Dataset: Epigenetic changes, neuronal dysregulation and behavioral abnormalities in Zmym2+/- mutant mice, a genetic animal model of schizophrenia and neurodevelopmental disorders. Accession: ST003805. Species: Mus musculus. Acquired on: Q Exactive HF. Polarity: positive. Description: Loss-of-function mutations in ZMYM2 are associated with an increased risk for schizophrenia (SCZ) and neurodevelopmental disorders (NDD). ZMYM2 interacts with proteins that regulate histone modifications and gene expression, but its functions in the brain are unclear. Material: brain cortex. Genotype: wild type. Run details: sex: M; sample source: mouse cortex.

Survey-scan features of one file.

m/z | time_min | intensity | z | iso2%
146.165 | 12.50 | 7.8e6 | - | -
214.090 | 12.56 | 1.2e7 | - | -
146.165 | 12.58 | 6.6e6 | - | -
146.165 | 12.63 | 6.8e6 | - | -
146.165 | 12.67 | 6.4e6 | - | -
146.165 | 12.73 | 6.3e6 | - | -
146.165 | 12.77 | 6.3e6 | - | -
146.165 | 12.81 | 6.0e6 | - | -
184.074 | 12.88 | 5.1e6 | - | -
214.090 | 12.90 | 1.2e7 | - | -
146.165 | 12.91 | 5.6e6 | - | -
146.165 | 12.97 | 5.6e6 | - | -
214.090 | 13.02 | 1.2e7 | - | -
146.165 | 13.05 | 5.0e6 | - | -
214.090 | 13.08 | 1.3e7 | - | -
146.165 | 13.08 | 4.8e6 | - | -
146.165 | 13.10 | 4.2e6 | - | -
146.165 | 13.14 | 4.6e6 | - | -
146.165 | 13.17 | 4.6e6 | - | -
146.165 | 13.23 | 4.1e6 | - | -
146.165 | 13.25 | 4.4e6 | - | -
214.090 | 13.25 | 1.2e7 | - | -
146.165 | 13.28 | 3.8e6 | - | -
214.090 | 13.29 | 1.2e7 | - | -
146.165 | 13.31 | 4.2e6 | - | -
146.165 | 13.35 | 3.9e6 | - | -
146.165 | 13.40 | 3.7e6 | - | -
146.165 | 13.42 | 3.9e6 | - | -
214.090 | 13.44 | 1.2e7 | - | -
214.090 | 13.86 | 1.3e7 | - | -
214.090 | 13.94 | 1.2e7 | - | -
214.090 | 14.07 | 1.2e7 | - | -
214.090 | 14.42 | 1.2e7 | - | -
214.090 | 14.79 | 1.3e7 | - | -
214.090 | 14.89 | 1.2e7 | - | -
214.090 | 15.04 | 1.3e7 | - | -
214.090 | 15.15 | 1.2e7 | - | -
214.090 | 15.49 | 1.2e7 | - | -
214.090 | 15.60 | 1.3e7 | - | -
214.090 | 15.64 | 1.2e7 | - | -
214.090 | 15.67 | 1.2e7 | - | -
214.090 | 15.77 | 1.2e7 | - | -
